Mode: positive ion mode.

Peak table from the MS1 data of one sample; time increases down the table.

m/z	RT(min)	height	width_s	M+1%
113.968	12.39	3.3e1	18	-
335.238	12.40	6.7e1	4	-
101.072	12.40	1.2e1	6	-
141.985	12.41	3.0e1	5	-
128.951	12.42	1.7e1	4	-
313.890	12.42	1.2e1	5	-
336.250	12.43	2.2e1	3	-
480.276	12.44	4.6e1	6	-
112.517	12.46	1.9e1	3	-
140.995	12.46	2.8e1	16	-
529.223	12.48	1.6e1	4	-
142.985	12.49	1.1e1	6	-
415.199	12.50	1.4e1	3	-
110.022	12.51	3.2e1	22	-
141.961	12.51	4.5e1	3	-
158.003	12.51	2.8e1	6	-
243.876	12.51	1.8e1	3	-
117.963	12.51	1.6e1	8	-
301.125	12.53	2.3e1	2	-
139.992	12.54	5.1e1	4	-
149.021	12.54	3.1e1	3	-
433.202	12.54	1.9e1	9	-
137.968	12.55	1.5e1	9	-
301.129	12.56	2.6e1	7	-
100.013	12.56	1.4e1	3	-
205.078	12.57	1.3e1	3	-
523.327	12.57	5.1e1	4	-
158.963	12.57	3.7e1	28	-
113.018	12.60	2.4e1	14	-
142.990	12.60	1.4e1	4	-
149.025	12.62	3.8e1	9	-
184.981	12.64	4.7e1	15	-
139.989	12.65	5.4e1	29	-
158.958	12.65	3.1e1	11	-
139.991	12.67	6.5e1	6	-
580.269	12.67	1.5e1	3	-
140.993	12.68	2.8e1	11	-
182.966	12.68	2.8e1	4	-
100.013	12.68	1.6e1	7	-
313.893	12.68	1.3e1	4	-
137.972	12.69	1.6e1	4	-
546.283	12.70	2.2e1	4	-
589.318	12.70	1.5e1	3	-
113.967	12.72	2.8e1	6	-
113.020	12.72	2.4e1	8	-
429.291	12.72	1.7e1	6	-
139.988	12.73	5.0e1	3	-
622.316	12.73	3.4e1	7	-
473.313	12.73	1.2e1	4	-
165.991	12.75	1.5e1	7	-
101.510	12.75	1.2e1	3	-
340.341	12.77	3.0e1	4	-
137.961	12.80	1.3e1	4	-
158.003	12.84	2.5e1	7	-
510.242	12.84	1.6e1	4	-
140.998	12.84	2.2e1	3	-
157.998	12.84	1.6e1	3	-
335.237	12.85	2.9e1	3	-
531.229	12.86	6.5e1	5	-
117.962	12.87	1.4e1	11	-
141.959	12.88	2.6e1	5	-
223.988	12.88	1.9e1	4	-
137.967	12.88	1.3e1	4	-
100.014	12.89	1.4e1	10	-
473.238	12.90	3.7e1	8	-
186.968	12.90	3.0e1	3	-
565.161	12.90	2.8e1	7	39
128.952	12.90	1.6e1	12	-
115.969	12.91	3.2e1	15	-
113.018	12.91	2.5e1	18	-
101.071	12.92	1.5e1	3	-
184.980	12.94	4.5e1	7	-
137.966	12.94	1.5e1	5	-
158.009	12.94	1.5e1	4	-
182.963	12.95	2.8e1	7	-
812.381	12.95	1.8e1	9	-
145.957	12.95	1.6e1	8	-
531.233	12.95	6.9e1	4	-
563.159	12.95	1.5e1	5	-
471.209	12.95	1.5e1	5	-
139.989	12.96	6.8e1	53	-
142.994	12.96	1.4e1	3	-
492.247	12.97	2.0e1	5	-
125.972	12.97	1.1e1	7	-
340.340	12.98	4.2e1	3	-
567.161	12.98	1.5e1	8	-
117.966	12.98	1.3e1	10	-
711.414	12.99	3.2e1	4	-
604.157	12.99	1.1e1	7	-
532.229	13.00	1.7e1	6	-
338.255	13.01	7.0e1	12	-
110.020	13.01	2.7e1	20	-
563.178	13.01	1.4e1	5	-
491.236	13.01	3.4e1	6	-
335.241	13.01	2.4e1	4	-
113.968	13.02	2.6e1	11	-
659.308	13.04	2.1e1	7	-
113.015	13.05	2.5e1	5	-
891.491	13.06	1.6e1	7	-
897.414	13.06	1.5e1	4	-
466.170	13.06	1.4e1	5	-
531.365	13.06	5.4e1	9	-
895.414	13.06	4.5e1	11	-
143.961	13.06	4.5e1	35	-
465.184	13.06	2.9e1	10	-
182.960	13.06	2.8e1	12	-
341.238	13.06	1.4e1	5	-
243.876	13.10	2.9e1	5	-
142.994	13.10	1.9e1	5	-
158.003	13.10	1.9e1	4	-
338.260	13.11	6.2e1	5	-
186.974	13.12	2.3e1	3	-
184.979	13.12	4.8e1	3	-
353.253	13.14	3.7e1	4	-
896.424	13.14	1.5e1	6	-
749.343	13.14	1.3e1	6	-
117.963	13.15	1.5e1	5	-
223.983	13.16	2.4e1	11	-
138.983	13.16	1.2e1	5	-
142.983	13.17	1.6e1	5	-
114.018	13.17	1.1e1	4	-
145.955	13.19	1.8e1	7	-
110.023	13.21	2.4e1	6	-
925.324	13.22	1.4e1	8	-
269.166	13.22	1.3e1	3	-
184.986	13.23	4.8e1	4	-
869.416	13.23	3.5e1	8	-
488.127	13.23	1.3e1	4	-
113.970	13.23	1.8e1	5	-
491.137	13.24	7.0e1	10	-
591.051	13.24	1.8e1	3	-
749.353	13.24	1.5e1	7	-
409.073	13.24	1.2e1	6	-
137.968	13.25	1.6e1	9	-
117.966	13.25	1.3e1	7	-
263.226	13.26	5.2e1	15	-
114.019	13.27	1.2e1	6	-
241.880	13.28	1.7e1	8	-
101.511	13.28	1.3e1	3	-
154.969	13.28	1.5e1	6	-
457.207	13.29	6.9e1	7	-
165.986	13.29	1.2e1	3	-
117.961	13.29	1.2e1	4	-
145.953	13.30	2.2e1	4	-
100.016	13.30	1.6e1	6	-
140.995	13.32	3.7e1	18	-
101.075	13.32	1.9e1	12	-
591.046	13.33	1.5e1	4	-
243.879	13.34	3.0e1	8	-
184.981	13.34	5.4e1	13	-
110.022	13.35	1.9e1	6	-
917.429	13.36	4.5e1	6	-
749.360	13.36	1.6e1	4	-
117.964	13.36	1.2e1	2	-
113.967	13.38	1.8e1	2	-
448.232	13.39	5.7e1	4	-
965.448	13.39	5.2e1	3	-
987.431	13.39	3.0e1	2	-
336.311	13.40	5.0e1	6	-
101.075	13.40	2.2e1	3	-
1023.367	13.40	1.9e1	5	-
711.158	13.42	2.5e1	3	-
947.425	13.42	1.8e1	4	-
338.259	13.43	3.4e1	7	-
538.150	13.43	2.3e1	6	-
521.190	13.43	1.7e1	5	-
300.956	13.43	1.7e1	4	-
113.970	13.43	1.6e1	8	-
304.962	13.45	4.3e1	6	-
313.245	13.45	4.0e1	6	-
536.150	13.46	3.7e1	20	-
270.586	13.46	2.7e1	8	-
491.234	13.47	3.7e1	4	-
947.457	13.47	2.0e1	5	-
137.967	13.47	1.2e1	5	-
578.138	13.48	4.3e1	5	-
536.143	13.50	3.0e1	5	-
100.017	13.50	1.8e1	8	-
685.053	13.50	1.8e1	6	-
271.085	13.51	5.2e1	21	-
639.077	13.51	3.3e1	7	-
300.965	13.51	2.6e1	5	-
435.229	13.51	2.5e1	6	-
449.222	13.51	2.0e1	2	-
624.137	13.51	1.2e1	6	-
336.307	13.52	4.7e1	5	-
113.020	13.52	2.7e1	15	-
101.075	13.52	2.1e1	14	-
711.144	13.54	4.8e1	7	-
682.071	13.54	1.6e1	3	-
184.982	13.55	4.5e1	4	-
511.683	13.55	2.8e1	5	-
291.100	13.55	2.4e1	6	-
223.982	13.55	2.0e1	14	-
570.295	13.55	1.1e1	3	-
313.245	13.55	5.0e1	6	-
512.190	13.55	4.2e1	9	51
473.222	13.55	2.5e1	2	-
1024.340	13.55	1.6e1	4	-
290.595	13.56	6.6e1	19	-
